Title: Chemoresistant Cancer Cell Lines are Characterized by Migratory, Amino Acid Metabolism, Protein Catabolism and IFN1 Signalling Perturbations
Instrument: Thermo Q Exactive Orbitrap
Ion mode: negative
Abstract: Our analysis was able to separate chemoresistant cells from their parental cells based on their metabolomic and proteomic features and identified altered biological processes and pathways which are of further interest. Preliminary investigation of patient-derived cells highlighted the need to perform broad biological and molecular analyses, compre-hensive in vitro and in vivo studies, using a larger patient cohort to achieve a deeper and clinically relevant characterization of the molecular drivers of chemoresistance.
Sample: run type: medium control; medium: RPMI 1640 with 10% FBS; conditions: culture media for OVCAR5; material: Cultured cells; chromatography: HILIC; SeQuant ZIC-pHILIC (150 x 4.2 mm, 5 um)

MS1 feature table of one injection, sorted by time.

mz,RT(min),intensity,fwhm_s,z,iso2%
267.7472,10.78,2.7e5,5,-,-
116.0714,10.80,1.0e6,15,-,-
327.8815,10.80,6.9e5,12,-,-
229.7905,10.80,4.9e5,23,-,-
203.8142,10.80,4.0e5,17,-,-
131.0846,10.80,3.7e5,13,-,-
214.0067,10.80,3.6e5,15,-,-
329.8792,10.80,3.4e5,13,-,-
435.1382,10.80,2.2e5,8,-,-
323.1036,10.82,2.1e6,9,1,47
159.8865,10.82,1.1e6,23,-,-
130.0697,10.82,9.5e5,8,-,-
212.0175,10.82,8.7e5,13,-,-
130.1050,10.82,6.4e5,9,-,-
231.9804,10.82,4.2e5,11,-,-
203.8022,10.82,3.1e5,4,-,-
118.8968,10.83,1.8e6,27,-,-
146.0457,10.83,1.5e6,18,-,-
677.4949,10.83,9.6e5,30,1,-
205.8117,10.83,5.3e5,25,-,-
138.8599,10.83,4.7e5,28,-,-
325.8835,10.83,3.3e5,15,-,-
433.1396,10.83,3.2e5,25,-,-
169.0981,10.83,2.6e5,14,-,-
250.0120,10.83,2.4e5,10,-,-
163.8819,10.83,2.2e5,11,-,-
218.7926,10.83,2.0e5,19,-,-
161.8842,10.85,8.7e5,18,-,-
169.8731,10.85,3.3e5,17,-,-
184.0612,10.85,1.9e5,11,-,-
144.0300,10.86,1.8e6,22,-,-
291.9502,10.86,2.3e5,12,-,-
304.7937,10.86,2.0e5,16,-,-
241.9282,10.88,4.1e5,18,-,-
171.8712,10.88,2.8e5,21,-,-
231.8291,10.88,2.7e5,15,-,-
324.0253,10.88,2.7e5,10,-,-
103.0147,10.89,1.6e6,12,-,-
236.7585,10.89,1.4e6,23,-,-
228.9079,10.89,9.9e5,12,-,-
